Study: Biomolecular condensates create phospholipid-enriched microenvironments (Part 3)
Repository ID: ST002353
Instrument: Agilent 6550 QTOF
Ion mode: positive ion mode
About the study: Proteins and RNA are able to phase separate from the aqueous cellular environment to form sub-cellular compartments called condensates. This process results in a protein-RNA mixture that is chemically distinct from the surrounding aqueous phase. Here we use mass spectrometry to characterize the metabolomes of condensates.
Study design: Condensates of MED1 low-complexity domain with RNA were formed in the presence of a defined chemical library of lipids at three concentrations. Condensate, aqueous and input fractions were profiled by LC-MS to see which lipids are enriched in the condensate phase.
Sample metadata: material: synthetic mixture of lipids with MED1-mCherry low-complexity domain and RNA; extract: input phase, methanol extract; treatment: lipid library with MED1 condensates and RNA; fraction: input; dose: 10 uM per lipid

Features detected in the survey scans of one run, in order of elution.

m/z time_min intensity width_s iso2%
224.165 2.23 1.9e4 34 -
389.973 2.23 6.4e3 6 -
369.252 2.25 9.0e3 27 -
373.950 2.25 7.7e3 16 -
174.077 2.25 7.4e3 13 -
524.538 2.25 6.3e3 17 -
111.054 2.27 3.4e4 20 -
35.058 2.27 1.3e4 24 -
461.362 2.27 9.7e3 15 -
307.261 2.27 6.2e3 7 -
772.613 2.28 2.4e4 21 -
313.983 2.28 1.8e4 14 -
295.972 2.28 8.0e3 9 -
790.588 2.30 3.9e4 21 -
644.494 2.30 1.3e4 25 -
190.106 2.30 1.1e4 19 -
268.014 2.30 8.7e3 21 -
417.960 2.30 8.1e3 18 -
332.290 2.30 7.8e3 5 -
141.066 2.31 1.9e4 7 -
259.192 2.31 9.2e3 17 -
440.445 2.31 6.9e3 10 -
127.050 2.31 6.7e3 5 -
438.381 2.31 6.6e3 9 -
280.254 2.31 5.6e3 7 -
158.082 2.33 2.2e4 25 -
550.628 2.33 1.5e4 8 -
876.661 2.33 1.3e4 16 -
280.141 2.33 1.0e4 12 -
580.442 2.33 9.5e3 17 -
468.476 2.33 8.7e3 17 -
721.506 2.33 6.1e3 5 -
288.181 2.35 1.8e4 24 -
372.348 2.35 1.3e4 9 -
744.582 2.35 1.0e4 18 -
402.409 2.35 8.4e3 7 -
223.121 2.37 1.1e4 15 -
209.170 2.38 3.3e4 7 -
538.444 2.38 1.2e4 6 -
230.117 2.38 6.1e3 4 -
88.039 2.40 2.6e4 7 -
346.346 2.40 2.3e4 13 -
540.536 2.40 1.5e4 6 -
374.377 2.40 1.3e4 13 -
232.165 2.40 8.0e3 8 -
374.341 2.40 6.6e3 7 -
480.513 2.41 2.0e4 7 -
512.504 2.41 1.9e4 6 -
531.488 2.41 1.8e4 7 -
360.322 2.41 1.2e4 20 -
346.310 2.41 1.2e4 10 -
508.544 2.41 1.2e4 6 -
547.519 2.41 1.1e4 7 -
545.504 2.41 1.0e4 6 -
362.306 2.41 1.0e4 9 -
245.100 2.41 8.1e3 10 -
123.046 2.41 6.1e3 11 -
424.451 2.43 4.1e4 5 -
318.315 2.43 4.1e4 12 -
452.482 2.43 3.4e4 5 -
208.134 2.43 3.1e4 16 -
503.457 2.43 2.6e4 6 -
519.488 2.43 2.5e4 7 -
517.473 2.43 2.2e4 6 -
332.294 2.43 1.8e4 12 -
505.472 2.43 1.4e4 5 -
334.273 2.43 1.4e4 11 -
376.340 2.43 1.1e4 24 -
388.394 2.43 1.1e4 13 -
221.173 2.43 1.1e4 28 -
320.296 2.43 9.5e3 8 -
330.311 2.43 9.4e3 9 -
372.357 2.43 7.8e3 4 -
730.567 2.43 6.8e3 11 -
398.365 2.43 6.4e3 10 -
241.147 2.43 6.0e3 8 -
360.362 2.45 2.7e4 10 -
318.279 2.45 2.2e4 9 -
292.266 2.45 1.7e4 11 -
331.284 2.45 1.6e4 34 -
483.380 2.45 1.3e4 13 -
306.279 2.45 1.3e4 9 -
334.312 2.45 1.0e4 9 -
240.151 2.45 9.7e3 9 -
384.382 2.45 8.1e3 16 -
175.072 2.45 7.4e3 20 -
351.325 2.45 7.3e3 11 -
412.414 2.45 7.0e3 18 -
413.363 2.45 5.9e3 9 -
194.117 2.45 5.8e3 16 -
832.636 2.45 5.4e3 12 -
187.095 2.45 5.2e3 8 -
298.309 2.46 3.3e4 6 -
304.263 2.46 3.0e4 9 -
306.242 2.46 2.5e4 9 -
320.258 2.46 2.2e4 8 -
288.266 2.46 1.9e4 9 -
264.233 2.46 1.9e4 11 -
278.249 2.46 1.5e4 12 -
326.341 2.46 1.5e4 6 -
394.404 2.46 1.1e4 4 -
302.281 2.46 1.1e4 10 -
354.373 2.46 1.0e4 4 -
317.289 2.46 1.0e4 4 -
308.290 2.46 9.4e3 6 -
270.083 2.46 8.8e3 4 -
298.246 2.46 7.9e3 25 -
245.138 2.46 7.9e3 19 -
370.366 2.46 7.8e3 5 -
290.249 2.48 3.1e4 7 -
236.200 2.48 2.9e4 8 -
359.315 2.48 1.7e4 41 -
274.252 2.48 1.2e4 10 -
328.319 2.48 9.6e3 6 -
354.337 2.48 9.4e3 8 -
363.361 2.48 8.9e3 6 -
71.036 2.48 8.3e3 20 -
305.098 2.48 8.1e3 4 -
247.215 2.48 8.0e3 6 -
393.057 2.48 6.9e3 6 -
861.670 2.48 6.9e3 15 -
178.072 2.48 6.4e3 6 -
372.238 2.48 5.9e3 8 -
392.288 2.48 5.1e3 7 -
271.060 2.50 4.1e4 5 -
291.269 2.50 2.6e4 7 -
948.719 2.50 2.5e4 13 -
816.640 2.50 2.5e4 22 -
260.236 2.50 2.1e4 12 -
224.129 2.50 1.5e4 39 -
298.276 2.50 1.3e4 9 -
135.010 2.50 1.1e4 8 -
191.105 2.50 1.0e4 19 -
356.351 2.50 1.0e4 12 -
342.306 2.50 9.7e3 18 -
248.167 2.50 9.6e3 7 -
162.076 2.50 7.7e3 4 -
303.269 2.50 7.0e3 5 -
502.055 2.50 6.5e3 4 -
308.219 2.50 6.4e3 4 -
276.232 2.51 3.6e4 8 -
250.216 2.51 3.5e4 7 -
222.185 2.51 2.5e4 7 -
250.252 2.51 2.2e4 4 -
282.278 2.51 2.1e4 7 -
834.617 2.51 1.7e4 20 -
372.346 2.51 1.3e4 5 -
280.262 2.51 1.3e4 8 -
297.281 2.51 1.3e4 4 -
346.328 2.51 1.3e4 4 -
268.263 2.51 1.0e4 4 -
300.288 2.51 1.0e4 5 -
286.272 2.51 1.0e4 5 -
354.053 2.51 9.2e3 4 -
296.258 2.51 8.0e3 6 -
252.159 2.51 6.9e3 15 -
163.075 2.53 4.0e4 5 -
233.191 2.53 3.2e4 5 -
194.154 2.53 3.1e4 10 -
250.180 2.53 3.0e4 11 -
263.235 2.53 2.3e4 10 -
272.257 2.53 2.0e4 5 -
260.199 2.53 1.8e4 4 -
232.205 2.53 1.7e4 9 -
252.236 2.53 1.4e4 9 -
364.072 2.53 1.1e4 4 -
788.608 2.53 1.0e4 25 -
688.521 2.53 9.6e3 19 -
214.122 2.53 8.2e3 10 -
380.014 2.53 7.8e3 4 -
184.046 2.53 6.7e3 8 -
248.200 2.55 3.9e4 8 -
222.148 2.55 3.2e4 10 -
166.122 2.55 3.0e4 8 -
198.127 2.55 2.7e4 4 -
263.211 2.55 2.3e4 4 -
180.138 2.55 2.2e4 12 -
218.190 2.55 1.4e4 8 -
270.245 2.55 1.0e4 8 -
210.185 2.56 4.1e4 3 -
193.160 2.56 4.1e4 4 -
200.200 2.56 3.6e4 3 -
230.247 2.56 3.3e4 4 -
302.305 2.56 3.3e4 3 -
231.185 2.56 3.2e4 4 -
234.186 2.56 3.0e4 10 -
254.087 2.56 2.3e4 6 -
218.114 2.56 1.2e4 9 -
190.158 2.56 1.1e4 8 -
236.164 2.58 4.0e4 16 -
182.066 2.58 2.5e4 9 -
184.168 2.58 9.2e3 6 -
154.016 2.58 8.8e3 7 -
213.194 2.60 3.4e4 5 -
500.039 2.60 2.9e4 6 -
152.107 2.60 2.8e4 6 -
258.150 2.60 2.4e4 6 -
253.189 2.60 2.0e4 5 -
238.180 2.61 3.8e4 9 -
199.179 2.61 2.6e4 4 -
